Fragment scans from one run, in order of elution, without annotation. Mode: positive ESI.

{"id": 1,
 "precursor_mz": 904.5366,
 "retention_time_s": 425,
 "peak_list": [[904.537, 1000], [901.557, 170], [848.400, 77], [790.421, 124], [708.335, 109], [486.874, 87], [462.200, 95], [428.877, 74], [377.146, 75], [362.927, 83], [245.106, 87], [236.205, 91], [226.953, 143], [183.946, 72]]}

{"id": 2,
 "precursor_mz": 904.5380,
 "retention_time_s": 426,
 "peak_list": [[904.531, 1000], [902.509, 35], [900.571, 49], [791.441, 36], [790.431, 58], [761.994, 28], [749.492, 30], [593.283, 28], [588.420, 42], [587.416, 29], [473.316, 27], [307.150, 29], [226.950, 52], [200.082, 29]]}

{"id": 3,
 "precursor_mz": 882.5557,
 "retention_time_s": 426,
 "peak_list": [[882.548, 170], [879.470, 318], [878.457, 282], [756.516, 324], [755.510, 233], [754.508, 634], [383.280, 165], [383.196, 131], [382.279, 172], [381.274, 1000], [362.923, 125], [290.129, 178], [254.173, 203], [226.176, 303]]}

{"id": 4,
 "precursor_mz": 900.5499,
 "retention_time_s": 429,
 "peak_list": [[900.546, 857], [897.502, 810], [791.420, 667], [790.439, 869], [757.436, 571], [587.409, 821], [462.197, 810], [377.156, 643], [351.146, 560], [305.141, 595], [243.168, 881], [227.955, 583], [226.950, 1000], [158.964, 583]]}

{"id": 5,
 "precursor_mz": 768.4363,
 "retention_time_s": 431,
 "peak_list": [[768.427, 1000], [766.537, 111], [740.415, 88], [712.315, 96], [429.228, 84], [383.262, 86], [374.234, 88], [294.203, 82], [265.956, 91], [250.117, 84], [228.057, 95], [226.946, 125], [218.920, 116], [158.962, 84]]}

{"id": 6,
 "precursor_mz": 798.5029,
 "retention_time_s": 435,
 "peak_list": [[798.497, 1000], [796.484, 178], [795.524, 53], [724.216, 61], [695.471, 51], [589.320, 63], [359.205, 51], [325.223, 45], [310.091, 45], [301.188, 59], [286.094, 55], [250.155, 45], [226.949, 49], [200.113, 49]]}

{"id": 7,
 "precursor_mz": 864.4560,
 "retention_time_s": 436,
 "peak_list": [[864.453, 1000], [862.452, 42], [861.508, 40], [804.519, 39], [774.739, 48], [617.301, 59], [573.347, 43], [498.291, 54], [385.204, 54], [364.875, 39], [226.953, 55], [217.090, 40], [158.960, 44], [139.118, 44]]}

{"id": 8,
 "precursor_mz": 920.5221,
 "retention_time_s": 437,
 "peak_list": [[920.521, 1000], [902.526, 476], [844.949, 427], [790.008, 485], [778.522, 437], [777.755, 456], [726.341, 845], [642.853, 505], [582.307, 534], [517.018, 660], [315.010, 573], [253.211, 505], [198.071, 592], [156.103, 485]]}

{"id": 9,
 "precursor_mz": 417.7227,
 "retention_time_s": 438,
 "peak_list": [[417.720, 1000], [415.184, 84], [405.200, 139], [383.211, 106], [382.191, 88], [357.187, 89], [355.659, 100], [321.225, 88], [287.131, 86], [285.094, 84], [250.088, 82], [232.111, 102], [211.151, 82], [100.108, 120]]}

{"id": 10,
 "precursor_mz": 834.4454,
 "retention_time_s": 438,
 "peak_list": [[834.442, 1000], [763.408, 89], [745.403, 140], [712.328, 102], [566.892, 101], [363.697, 97], [362.942, 91], [336.879, 89], [327.938, 87], [288.918, 108], [262.920, 85], [202.106, 108], [173.085, 110], [135.079, 97]]}

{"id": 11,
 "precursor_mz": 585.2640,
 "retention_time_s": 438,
 "peak_list": [[585.261, 1000], [544.272, 81], [473.315, 130], [468.278, 109], [467.262, 89], [414.220, 78], [393.254, 74], [366.188, 125], [341.219, 119], [334.858, 74], [313.137, 76], [260.200, 78], [258.194, 82], [158.973, 105]]}

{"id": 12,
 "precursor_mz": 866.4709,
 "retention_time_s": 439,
 "peak_list": [[866.465, 1000], [864.449, 184], [826.913, 55], [823.774, 57], [813.763, 58], [619.289, 55], [572.816, 55], [495.811, 63], [489.199, 56], [469.276, 63], [353.080, 61], [330.158, 63], [128.107, 54], [90.980, 58]]}

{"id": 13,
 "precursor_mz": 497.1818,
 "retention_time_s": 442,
 "peak_list": [[497.178, 1000], [494.566, 131], [367.904, 102], [358.078, 115], [278.104, 125], [247.141, 180], [246.128, 248], [219.094, 78], [218.096, 97], [165.060, 142], [152.053, 109], [139.047, 78], [138.037, 247], [133.088, 82]]}

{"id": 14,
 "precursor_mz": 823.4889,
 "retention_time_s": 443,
 "peak_list": [[823.477, 1000], [820.467, 507], [819.471, 456], [709.440, 268], [581.317, 263], [580.327, 559], [529.730, 263], [496.265, 286], [495.261, 319], [389.154, 371], [318.185, 268], [201.125, 282], [182.115, 503], [156.100, 559]]}

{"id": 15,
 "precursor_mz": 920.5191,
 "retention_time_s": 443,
 "peak_list": [[920.527, 1000], [918.488, 810], [916.520, 306], [902.493, 442], [852.085, 347], [806.462, 333], [726.354, 558], [627.290, 306], [462.202, 326], [425.327, 340], [307.203, 326], [262.179, 401], [226.946, 354], [222.139, 326]]}

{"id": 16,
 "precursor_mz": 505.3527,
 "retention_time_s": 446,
 "peak_list": [[505.349, 1000], [503.296, 102], [488.285, 102], [457.265, 158], [433.253, 104], [372.169, 102], [221.140, 108], [203.108, 115], [199.092, 94], [172.047, 94], [148.113, 115], [142.063, 94], [141.059, 117], [106.918, 100]]}

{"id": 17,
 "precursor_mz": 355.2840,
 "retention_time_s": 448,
 "peak_list": [[355.281, 1000], [353.313, 141], [353.196, 73], [339.342, 83], [336.299, 241], [331.319, 102], [317.276, 66], [315.137, 71], [210.137, 68], [137.057, 73], [135.116, 62], [129.096, 83], [123.122, 61], [95.086, 62]]}

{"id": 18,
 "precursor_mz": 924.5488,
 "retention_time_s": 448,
 "peak_list": [[924.561, 165], [923.017, 149], [922.535, 863], [922.013, 1000], [920.522, 109], [728.356, 142], [726.346, 292], [706.325, 109], [595.357, 148], [502.203, 120], [439.347, 185], [243.169, 120], [156.103, 134], [116.073, 185]]}

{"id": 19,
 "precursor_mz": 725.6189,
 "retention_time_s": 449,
 "peak_list": [[714.866, 35], [660.155, 36], [651.460, 32], [590.030, 32], [451.930, 32], [376.309, 62], [375.305, 313], [374.380, 43], [374.303, 1000], [373.945, 32], [307.838, 37], [226.954, 35], [202.950, 39], [124.151, 45]]}

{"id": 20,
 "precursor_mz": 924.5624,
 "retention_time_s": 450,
 "peak_list": [[923.010, 686], [922.536, 879], [922.006, 1000], [790.003, 119], [728.351, 140], [726.346, 237], [611.281, 148], [595.349, 119], [484.224, 136], [440.364, 152], [439.355, 223], [312.251, 152], [213.160, 144], [156.102, 170]]}

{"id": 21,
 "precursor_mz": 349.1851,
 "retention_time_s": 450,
 "peak_list": [[349.188, 232], [347.133, 64], [335.295, 1000], [326.235, 67], [317.280, 133], [226.176, 115], [212.205, 64], [173.132, 108], [163.117, 64], [135.121, 63], [121.101, 64], [111.120, 63], [109.129, 74], [109.102, 126]]}

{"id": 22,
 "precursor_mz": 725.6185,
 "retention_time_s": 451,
 "peak_list": [[705.468, 36], [658.785, 37], [631.699, 33], [583.329, 34], [576.256, 33], [460.240, 35], [431.163, 33], [382.927, 33], [376.309, 79], [375.304, 313], [375.154, 42], [374.303, 1000], [226.950, 35], [211.114, 33]]}

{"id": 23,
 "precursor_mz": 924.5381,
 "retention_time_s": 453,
 "peak_list": [[924.536, 230], [923.018, 240], [922.844, 125], [922.531, 1000], [922.009, 543], [728.374, 113], [727.359, 137], [726.348, 262], [648.735, 119], [611.290, 166], [584.340, 104], [399.181, 102], [362.931, 117], [287.141, 96]]}

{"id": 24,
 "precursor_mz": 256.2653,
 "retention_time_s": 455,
 "peak_list": [[256.264, 1000], [254.104, 24], [244.016, 39], [241.130, 29], [234.946, 24], [213.922, 32], [209.938, 24], [195.915, 27], [192.131, 40], [189.163, 24], [167.143, 24], [158.161, 29], [143.106, 31], [102.093, 35]]}

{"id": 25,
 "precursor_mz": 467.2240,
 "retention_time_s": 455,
 "peak_list": [[467.222, 1000], [419.221, 134], [326.103, 136], [278.098, 158], [247.135, 220], [246.130, 136], [232.121, 142], [200.141, 120], [192.080, 186], [180.084, 134], [165.060, 152], [164.062, 194], [153.064, 116], [138.036, 238]]}

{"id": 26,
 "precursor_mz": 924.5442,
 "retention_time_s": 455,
 "peak_list": [[924.544, 193], [923.011, 288], [922.529, 1000], [922.004, 666], [921.532, 91], [920.513, 123], [849.516, 88], [790.008, 85], [728.368, 103], [726.347, 145], [724.468, 76], [503.205, 132], [228.213, 96], [214.995, 96]]}

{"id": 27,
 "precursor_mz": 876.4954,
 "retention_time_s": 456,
 "peak_list": [[876.490, 1000], [844.925, 87], [695.327, 349], [694.324, 441], [687.134, 82], [597.270, 109], [560.329, 138], [375.142, 87], [362.931, 96], [265.962, 82], [187.055, 89], [182.061, 77], [161.019, 77], [158.970, 82]]}

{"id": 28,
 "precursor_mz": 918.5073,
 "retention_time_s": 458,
 "peak_list": [[918.504, 1000], [863.316, 333], [859.495, 364], [727.344, 389], [726.346, 667], [681.339, 302], [680.311, 407], [678.422, 302], [677.984, 574], [621.306, 315], [611.289, 296], [484.229, 302], [431.274, 420], [154.067, 290]]}

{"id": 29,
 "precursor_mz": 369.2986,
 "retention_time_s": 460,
 "peak_list": [[369.297, 1000], [367.338, 73], [367.234, 121], [350.311, 65], [331.976, 57], [329.258, 82], [328.230, 58], [326.735, 85], [325.176, 69], [320.662, 63], [289.179, 66], [251.109, 80], [227.123, 57], [158.975, 68]]}

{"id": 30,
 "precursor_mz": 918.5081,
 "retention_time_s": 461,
 "peak_list": [[860.517, 1000], [805.253, 500], [790.005, 552], [758.724, 730], [726.351, 656], [681.333, 813], [622.331, 677], [611.292, 698], [588.880, 490], [583.308, 677], [583.261, 573], [502.214, 625], [243.168, 854], [174.042, 635]]}

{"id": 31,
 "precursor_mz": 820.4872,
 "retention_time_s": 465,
 "peak_list": [[820.484, 1000], [818.462, 67], [817.450, 61], [749.455, 105], [588.363, 128], [540.865, 53], [494.386, 83], [450.198, 54], [420.343, 56], [410.421, 54], [391.126, 61], [331.023, 60], [192.106, 56], [158.958, 58]]}

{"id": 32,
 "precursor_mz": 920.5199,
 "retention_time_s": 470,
 "peak_list": [[920.512, 799], [918.510, 672], [789.991, 283], [729.367, 258], [727.355, 664], [726.348, 1000], [677.971, 266], [613.274, 459], [612.288, 279], [611.333, 443], [527.277, 262], [430.178, 299], [226.951, 422], [135.000, 238]]}

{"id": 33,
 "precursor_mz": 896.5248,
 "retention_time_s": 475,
 "peak_list": [[894.517, 201], [893.516, 591], [892.511, 1000], [891.519, 166], [697.323, 157], [696.327, 541], [695.329, 286], [589.308, 112], [462.203, 284], [439.354, 96], [377.150, 86], [360.142, 94], [200.069, 113], [156.103, 160]]}

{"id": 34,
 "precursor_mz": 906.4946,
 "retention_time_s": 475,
 "peak_list": [[904.522, 1000], [903.547, 103], [902.547, 88], [894.524, 63], [814.377, 63], [708.339, 86], [546.387, 55], [493.369, 65], [491.218, 56], [441.361, 78], [278.144, 54], [226.954, 77], [213.167, 56], [156.100, 75]]}

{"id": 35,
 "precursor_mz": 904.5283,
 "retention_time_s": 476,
 "peak_list": [[904.522, 1000], [901.549, 44], [900.545, 71], [710.345, 48], [709.343, 71], [708.340, 186], [595.273, 39], [594.280, 71], [593.277, 236], [466.182, 35], [462.205, 40], [444.194, 62], [312.249, 33], [182.117, 33]]}

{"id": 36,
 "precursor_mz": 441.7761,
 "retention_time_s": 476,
 "peak_list": [[441.773, 1000], [439.351, 104], [397.309, 63], [385.255, 62], [379.725, 56], [359.142, 78], [332.145, 60], [331.145, 154], [276.104, 60], [243.170, 175], [183.067, 70], [182.065, 148], [116.072, 85], [100.113, 126]]}

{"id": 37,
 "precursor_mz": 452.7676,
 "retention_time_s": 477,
 "peak_list": [[452.765, 1000], [444.809, 99], [439.355, 163], [409.309, 87], [359.136, 97], [356.150, 95], [352.321, 95], [350.225, 87], [334.243, 116], [332.154, 85], [266.131, 114], [200.085, 87], [199.042, 92], [138.052, 173]]}

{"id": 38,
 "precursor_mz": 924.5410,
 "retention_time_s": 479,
 "peak_list": [[924.538, 285], [922.996, 35], [922.533, 1000], [922.010, 79], [921.502, 51], [920.505, 44], [728.356, 56], [727.358, 162], [726.351, 184], [613.289, 36], [612.289, 34], [611.287, 133], [583.320, 27], [502.198, 32]]}

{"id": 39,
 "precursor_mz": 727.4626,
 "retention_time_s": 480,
 "peak_list": [[727.453, 201], [725.460, 40], [461.022, 41], [454.371, 36], [377.325, 238], [377.162, 54], [376.317, 1000], [349.168, 36], [320.887, 34], [317.168, 36], [305.127, 47], [245.162, 46], [226.952, 34], [128.951, 34]]}

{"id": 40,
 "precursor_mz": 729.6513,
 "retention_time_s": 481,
 "peak_list": [[727.462, 169], [725.495, 106], [714.834, 82], [632.459, 83], [595.341, 102], [378.328, 157], [377.320, 265], [376.318, 1000], [375.247, 108], [362.935, 82], [228.960, 71], [226.948, 94], [203.083, 71], [165.024, 82]]}

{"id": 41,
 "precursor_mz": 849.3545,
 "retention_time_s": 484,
 "peak_list": [[849.342, 377], [610.357, 250], [541.288, 338], [525.309, 281], [439.350, 882], [414.186, 778], [385.230, 250], [329.130, 1000], [312.250, 296], [301.137, 235], [246.132, 217], [243.170, 551], [213.158, 212], [156.101, 464]]}

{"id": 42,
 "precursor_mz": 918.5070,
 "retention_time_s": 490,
 "peak_list": [[918.501, 1000], [860.518, 255], [848.748, 335], [803.439, 245], [726.362, 282], [612.361, 239], [606.293, 255], [451.347, 234], [399.221, 245], [385.170, 229], [311.084, 229], [300.963, 250], [258.188, 255], [129.984, 261]]}

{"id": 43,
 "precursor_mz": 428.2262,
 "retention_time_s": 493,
 "peak_list": [[428.222, 1000], [425.283, 162], [419.203, 160], [418.717, 136], [417.202, 401], [372.230, 113], [295.129, 120], [294.938, 120], [278.101, 292], [244.120, 111], [226.949, 309], [192.081, 126], [138.035, 113], [121.103, 118]]}

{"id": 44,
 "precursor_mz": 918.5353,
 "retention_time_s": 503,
 "peak_list": [[918.531, 1000], [916.519, 67], [804.446, 77], [724.353, 38], [723.359, 78], [722.341, 71], [678.020, 37], [608.298, 103], [607.291, 88], [585.329, 53], [484.173, 42], [430.910, 57], [413.220, 42], [277.222, 41]]}

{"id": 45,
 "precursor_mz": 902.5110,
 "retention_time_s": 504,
 "peak_list": [[902.507, 1000], [898.611, 31], [898.565, 36], [788.447, 99], [787.447, 200], [770.851, 31], [731.417, 32], [706.331, 44], [678.349, 32], [638.355, 39], [591.258, 72], [465.164, 44], [226.952, 37], [180.051, 36]]}

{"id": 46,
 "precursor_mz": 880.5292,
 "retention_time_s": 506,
 "peak_list": [[880.521, 1000], [640.350, 146], [638.361, 280], [554.298, 182], [553.309, 262], [526.328, 131], [525.316, 251], [376.230, 273], [358.224, 139], [243.173, 235], [201.126, 135], [182.114, 179], [157.107, 140], [156.102, 349]]}

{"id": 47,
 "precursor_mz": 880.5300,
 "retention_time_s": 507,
 "peak_list": [[880.522, 1000], [639.364, 131], [638.360, 229], [594.370, 80], [554.310, 60], [553.307, 221], [525.315, 100], [376.230, 209], [243.168, 177], [213.161, 97], [201.123, 55], [180.047, 80], [156.102, 206], [128.107, 129]]}

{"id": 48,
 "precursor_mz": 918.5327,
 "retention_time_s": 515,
 "peak_list": [[918.521, 1000], [801.428, 92], [723.353, 120], [593.301, 112], [593.266, 90], [518.309, 88], [505.329, 92], [503.290, 112], [484.181, 125], [471.288, 88], [381.118, 88], [140.098, 88], [138.096, 96], [125.098, 98]]}

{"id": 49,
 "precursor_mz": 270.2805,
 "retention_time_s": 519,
 "peak_list": [[270.279, 1000], [268.276, 62], [267.986, 40], [248.994, 61], [167.123, 51], [145.983, 61]]}

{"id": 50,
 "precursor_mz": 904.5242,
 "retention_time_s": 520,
 "peak_list": [[904.515, 1000], [902.505, 615], [789.456, 61], [788.456, 63], [787.439, 80], [707.327, 82], [706.331, 126], [592.255, 68], [591.254, 109], [496.234, 47], [491.341, 49], [399.141, 51], [213.163, 62], [182.121, 48]]}

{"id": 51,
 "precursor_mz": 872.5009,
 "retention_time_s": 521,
 "peak_list": [[872.493, 1000], [776.453, 22], [775.435, 43], [766.499, 18], [730.450, 18], [729.438, 47], [622.269, 21], [607.317, 28], [577.310, 23], [513.267, 27], [503.257, 18], [302.206, 19], [267.086, 18], [226.949, 27]]}

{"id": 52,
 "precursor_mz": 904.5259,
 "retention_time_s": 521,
 "peak_list": [[904.520, 1000], [902.504, 433], [790.450, 69], [789.464, 88], [787.430, 50], [706.325, 107], [680.365, 73], [662.353, 61], [583.306, 49], [468.248, 97], [362.928, 48], [287.134, 54], [226.951, 80], [182.120, 81]]}

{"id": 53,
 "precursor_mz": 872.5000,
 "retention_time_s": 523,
 "peak_list": [[872.494, 1000], [775.440, 87], [762.247, 44], [729.463, 84], [607.299, 78], [606.346, 55], [566.891, 48], [251.121, 44], [250.038, 46], [226.950, 85], [221.125, 60], [208.082, 50], [204.151, 43], [154.087, 48]]}

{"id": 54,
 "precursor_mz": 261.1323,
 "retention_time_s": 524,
 "peak_list": [[261.131, 1000], [259.286, 56], [259.257, 76], [259.119, 196], [259.079, 65], [258.268, 74], [247.057, 68], [239.982, 54], [221.128, 71], [201.913, 57], [113.020, 60]]}

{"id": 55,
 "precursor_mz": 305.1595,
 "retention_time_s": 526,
 "peak_list": [[305.158, 1000], [303.151, 81], [303.096, 161], [280.923, 76], [265.145, 101], [263.912, 72], [263.179, 89], [235.172, 86], [228.271, 107], [219.985, 72], [216.876, 82], [190.125, 76], [166.981, 74], [139.022, 74]]}

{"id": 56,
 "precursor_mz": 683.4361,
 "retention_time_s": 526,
 "peak_list": [[683.430, 1000], [681.418, 88], [680.629, 86], [675.322, 117], [637.701, 84], [376.219, 88], [348.258, 117], [311.927, 92], [296.865, 100], [271.067, 80], [227.946, 84], [216.925, 82], [193.106, 94], [158.968, 82]]}

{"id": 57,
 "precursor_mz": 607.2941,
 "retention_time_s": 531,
 "peak_list": [[607.290, 1000], [605.416, 61], [535.274, 233], [534.258, 112], [533.254, 229], [480.238, 58], [461.813, 58], [460.226, 57], [431.172, 58], [399.328, 52], [394.214, 48], [321.861, 72], [265.956, 49], [184.979, 48]]}

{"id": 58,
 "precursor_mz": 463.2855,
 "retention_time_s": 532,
 "peak_list": [[463.290, 1000], [461.274, 294], [460.757, 375], [398.898, 302], [364.902, 309], [337.167, 272], [327.225, 346], [270.074, 338], [242.283, 412], [219.035, 287], [189.086, 287], [156.083, 331], [137.083, 287], [133.010, 302]]}

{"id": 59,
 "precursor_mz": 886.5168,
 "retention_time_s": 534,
 "peak_list": [[886.512, 1000], [773.454, 52], [772.452, 97], [771.448, 224], [715.426, 45], [662.351, 56], [623.360, 37], [607.027, 32], [591.349, 32], [590.335, 72], [577.321, 37], [538.318, 37], [537.325, 63], [226.950, 49]]}

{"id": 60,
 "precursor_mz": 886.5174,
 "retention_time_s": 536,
 "peak_list": [[886.515, 1000], [790.475, 25], [773.449, 42], [772.454, 104], [771.451, 201], [749.465, 27], [715.420, 38], [663.353, 20], [662.391, 23], [662.349, 21], [645.359, 19], [644.350, 23], [590.339, 50], [532.307, 31]]}

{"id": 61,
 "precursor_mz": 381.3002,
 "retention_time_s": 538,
 "peak_list": [[381.298, 1000], [379.284, 62], [379.209, 73], [365.342, 56], [338.232, 48], [322.969, 49], [284.222, 59], [263.899, 71], [246.066, 57], [220.180, 64], [157.126, 55], [140.068, 48], [121.066, 55], [109.102, 103]]}

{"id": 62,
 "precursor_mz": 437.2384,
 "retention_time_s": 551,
 "peak_list": [[437.237, 1000], [435.696, 336], [435.298, 150], [435.197, 279], [434.697, 338], [434.191, 261], [418.215, 111], [260.130, 124], [248.090, 113], [247.141, 139], [139.053, 117], [138.038, 252], [125.029, 119], [93.071, 133]]}

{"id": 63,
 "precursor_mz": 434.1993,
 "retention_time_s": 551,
 "peak_list": [[434.197, 1000], [415.260, 175], [385.236, 142], [367.247, 114], [365.655, 138], [320.862, 223], [317.668, 120], [263.162, 150], [247.141, 171], [246.130, 112], [226.955, 232], [214.173, 120], [195.105, 136], [139.038, 148]]}

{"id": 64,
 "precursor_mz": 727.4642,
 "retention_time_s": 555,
 "peak_list": [[727.460, 1000], [725.591, 96], [725.413, 95], [723.492, 54], [660.793, 62], [657.370, 51], [592.822, 76], [430.916, 51], [327.183, 63], [288.919, 47], [265.959, 67], [257.073, 48], [226.953, 133], [182.123, 63]]}

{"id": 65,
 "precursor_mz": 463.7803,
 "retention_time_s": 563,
 "peak_list": [[463.779, 759], [461.769, 796], [461.306, 870], [461.159, 815], [449.458, 759], [447.043, 815], [377.737, 926], [307.872, 741], [240.194, 907], [237.126, 815], [226.955, 796], [221.154, 796], [194.932, 741], [145.101, 1000]]}

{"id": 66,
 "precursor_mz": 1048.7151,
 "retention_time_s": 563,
 "peak_list": [[980.591, 453], [979.584, 1000], [905.517, 533], [807.432, 423], [763.450, 460], [737.444, 643], [596.316, 547], [525.248, 387], [430.924, 657], [384.111, 387], [383.167, 431], [381.234, 431], [371.182, 503], [343.105, 387]]}

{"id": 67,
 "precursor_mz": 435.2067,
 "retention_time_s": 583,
 "peak_list": [[435.204, 1000], [433.199, 65], [432.184, 64], [390.271, 64], [387.238, 65], [366.206, 66], [365.654, 115], [263.159, 136], [253.872, 66], [252.090, 64], [246.133, 97], [178.067, 73], [166.066, 74], [132.077, 64]]}

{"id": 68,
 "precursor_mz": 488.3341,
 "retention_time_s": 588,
 "peak_list": [[488.333, 1000], [486.290, 90], [486.245, 94], [485.798, 224], [485.292, 302], [423.269, 77], [360.191, 96], [350.150, 75], [245.065, 90], [242.129, 75], [226.949, 83], [193.094, 83], [188.105, 75], [144.072, 124]]}

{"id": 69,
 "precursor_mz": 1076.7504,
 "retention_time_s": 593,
 "peak_list": [[1007.631, 611], [979.595, 731], [977.572, 602], [909.547, 556], [849.529, 602], [808.529, 667], [807.445, 639], [751.449, 722], [707.380, 583], [681.404, 593], [664.390, 556], [555.304, 556], [309.238, 639], [226.949, 1000]]}

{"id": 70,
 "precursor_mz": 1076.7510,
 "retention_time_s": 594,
 "peak_list": [[1076.764, 990], [1008.638, 574], [1007.611, 515], [849.669, 515], [822.513, 703], [807.438, 544], [593.254, 525], [569.292, 653], [454.383, 594], [396.279, 495], [267.129, 544], [257.172, 911], [245.152, 495], [226.949, 1000]]}

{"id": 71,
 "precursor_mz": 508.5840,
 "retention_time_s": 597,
 "peak_list": [[508.582, 1000], [505.320, 58], [453.791, 58], [438.232, 80], [437.277, 58], [342.219, 76], [310.109, 61], [256.283, 68], [243.125, 85], [233.983, 60], [209.005, 82], [193.881, 65], [176.064, 80], [166.092, 61]]}

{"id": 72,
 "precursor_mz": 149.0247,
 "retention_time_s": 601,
 "peak_list": [[149.024, 255], [136.105, 249], [135.103, 1000], [134.922, 99], [134.156, 122], [134.098, 108], [133.960, 621], [132.077, 139], [123.966, 323], [120.081, 462], [118.065, 150], [105.953, 238], [105.025, 145], [81.991, 113]]}

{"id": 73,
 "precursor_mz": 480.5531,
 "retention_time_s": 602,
 "peak_list": [[480.550, 1000], [478.323, 73], [414.779, 66], [414.279, 125], [413.263, 120], [391.193, 69], [355.178, 66], [329.172, 68], [283.266, 85], [266.960, 82], [242.283, 76], [235.120, 74], [109.107, 66], [103.062, 82]]}

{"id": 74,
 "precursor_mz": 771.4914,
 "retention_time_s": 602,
 "peak_list": [[771.488, 1000], [768.596, 63], [566.886, 67], [548.361, 74], [546.303, 80], [471.292, 67], [430.909, 128], [419.290, 68], [385.232, 64], [362.926, 114], [292.144, 67], [226.952, 398], [193.084, 66], [158.965, 104]]}

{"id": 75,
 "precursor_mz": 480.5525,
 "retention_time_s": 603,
 "peak_list": [[480.548, 1000], [478.281, 79], [477.417, 59], [477.332, 61], [441.310, 81], [436.274, 59], [413.258, 42], [410.183, 71], [332.785, 62], [256.292, 59], [242.287, 74], [226.937, 68], [177.114, 69], [122.097, 78]]}

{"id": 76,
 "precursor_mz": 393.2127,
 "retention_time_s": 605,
 "peak_list": [[393.208, 1000], [391.285, 55], [391.187, 164], [391.149, 80], [390.174, 61], [326.066, 66], [281.176, 69], [238.910, 80], [187.066, 79], [172.117, 58], [158.959, 87]]}

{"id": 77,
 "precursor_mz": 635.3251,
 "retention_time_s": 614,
 "peak_list": [[635.320, 1000], [633.413, 75], [569.316, 81], [563.303, 82], [562.289, 119], [561.278, 210], [522.321, 70], [461.235, 97], [431.921, 78], [430.910, 299], [401.937, 78], [362.926, 276], [226.952, 373], [158.966, 195]]}

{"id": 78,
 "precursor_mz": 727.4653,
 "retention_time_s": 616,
 "peak_list": [[727.460, 1000], [725.585, 282], [664.938, 78], [656.136, 77], [592.814, 151], [457.052, 89], [445.976, 97], [305.329, 87], [303.207, 82], [272.241, 77], [261.128, 80], [226.953, 103], [218.923, 78], [217.124, 85]]}

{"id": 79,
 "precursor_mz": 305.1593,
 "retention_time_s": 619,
 "peak_list": [[305.157, 1000], [303.143, 112], [303.107, 132], [285.174, 51], [257.845, 54], [236.994, 66], [225.909, 58], [112.074, 53]]}

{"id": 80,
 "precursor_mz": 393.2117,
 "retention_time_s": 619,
 "peak_list": [[393.209, 1000], [391.266, 86], [391.239, 72], [391.192, 100], [391.144, 88], [355.139, 92], [323.164, 72], [316.218, 98], [244.862, 92], [197.125, 92], [164.991, 72], [156.991, 72], [149.019, 98]]}

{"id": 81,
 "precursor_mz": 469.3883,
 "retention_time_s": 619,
 "peak_list": [[469.384, 1000], [467.536, 155], [467.203, 100], [466.530, 174], [466.322, 94], [400.242, 72], [374.860, 78], [373.709, 77], [284.190, 86], [265.965, 212], [226.956, 88], [173.079, 72], [153.968, 69], [129.987, 74]]}

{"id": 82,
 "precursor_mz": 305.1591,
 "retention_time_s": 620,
 "peak_list": [[303.132, 1000], [303.105, 816], [289.161, 466], [245.120, 340], [217.103, 398], [184.864, 456], [149.027, 495], [147.107, 350]]}

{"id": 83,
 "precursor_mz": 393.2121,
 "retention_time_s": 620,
 "peak_list": [[393.209, 1000], [391.186, 112], [390.385, 56], [375.160, 50], [331.175, 44], [266.153, 64], [257.082, 73], [241.148, 49], [197.975, 53], [171.029, 54], [167.027, 57], [158.962, 53]]}

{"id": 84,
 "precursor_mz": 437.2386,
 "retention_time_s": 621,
 "peak_list": [[437.239, 1000], [435.224, 44], [418.403, 53], [375.266, 49], [320.867, 113], [303.836, 49], [300.966, 48], [282.901, 42], [252.874, 54], [232.984, 54], [185.890, 45], [184.894, 57], [158.960, 50], [149.026, 46]]}

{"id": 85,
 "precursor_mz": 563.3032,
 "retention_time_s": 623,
 "peak_list": [[563.301, 1000], [561.396, 133], [535.297, 203], [517.258, 137], [508.276, 112], [462.236, 109], [461.244, 233], [447.215, 203], [435.253, 123], [430.914, 263], [395.175, 91], [362.926, 330], [226.952, 284], [158.961, 200]]}

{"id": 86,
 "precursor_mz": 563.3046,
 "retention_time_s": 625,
 "peak_list": [[561.392, 829], [561.320, 444], [544.355, 315], [535.294, 385], [507.252, 241], [461.225, 257], [447.225, 251], [435.245, 321], [430.915, 610], [362.926, 514], [294.935, 358], [226.951, 1000], [173.071, 235], [158.962, 572]]}

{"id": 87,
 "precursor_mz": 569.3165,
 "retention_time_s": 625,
 "peak_list": [[569.314, 1000], [567.316, 136], [498.891, 182], [477.311, 98], [430.917, 190], [362.929, 443], [338.271, 120], [315.147, 146], [294.940, 168], [227.948, 92], [226.951, 543], [159.973, 126], [158.962, 166], [129.990, 94]]}

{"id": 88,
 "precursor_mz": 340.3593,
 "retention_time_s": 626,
 "peak_list": [[340.357, 1000], [338.348, 43], [338.137, 30], [319.896, 35], [299.149, 35], [275.072, 34], [273.138, 35], [271.135, 36], [270.974, 33], [256.046, 31], [205.013, 30], [177.170, 32], [170.923, 28], [135.010, 36]]}

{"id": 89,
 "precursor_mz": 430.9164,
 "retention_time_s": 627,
 "peak_list": [[429.384, 59], [429.315, 148], [429.235, 76], [428.733, 68], [375.208, 65], [362.348, 73], [294.939, 61], [287.162, 62], [272.244, 64], [226.951, 1000], [209.034, 68], [179.128, 68], [161.100, 65], [158.965, 163]]}

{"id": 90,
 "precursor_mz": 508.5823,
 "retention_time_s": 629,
 "peak_list": [[508.577, 1000], [506.564, 96], [492.665, 77], [465.365, 66], [442.301, 154], [441.297, 389], [395.222, 64], [371.236, 64], [306.896, 68], [260.887, 62], [242.300, 86], [184.889, 62], [155.070, 78], [127.036, 61]]}

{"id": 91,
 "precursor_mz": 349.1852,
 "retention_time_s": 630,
 "peak_list": [[349.183, 1000], [347.171, 144], [305.175, 46], [239.020, 63], [151.090, 63], [119.100, 91]]}

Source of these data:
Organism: Cyanobacteria
MS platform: maXis
Preparation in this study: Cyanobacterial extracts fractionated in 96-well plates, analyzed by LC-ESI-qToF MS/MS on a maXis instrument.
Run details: method: LC-ESI-qToF MS/MS, maXis
Dataset: Cyanobacteria
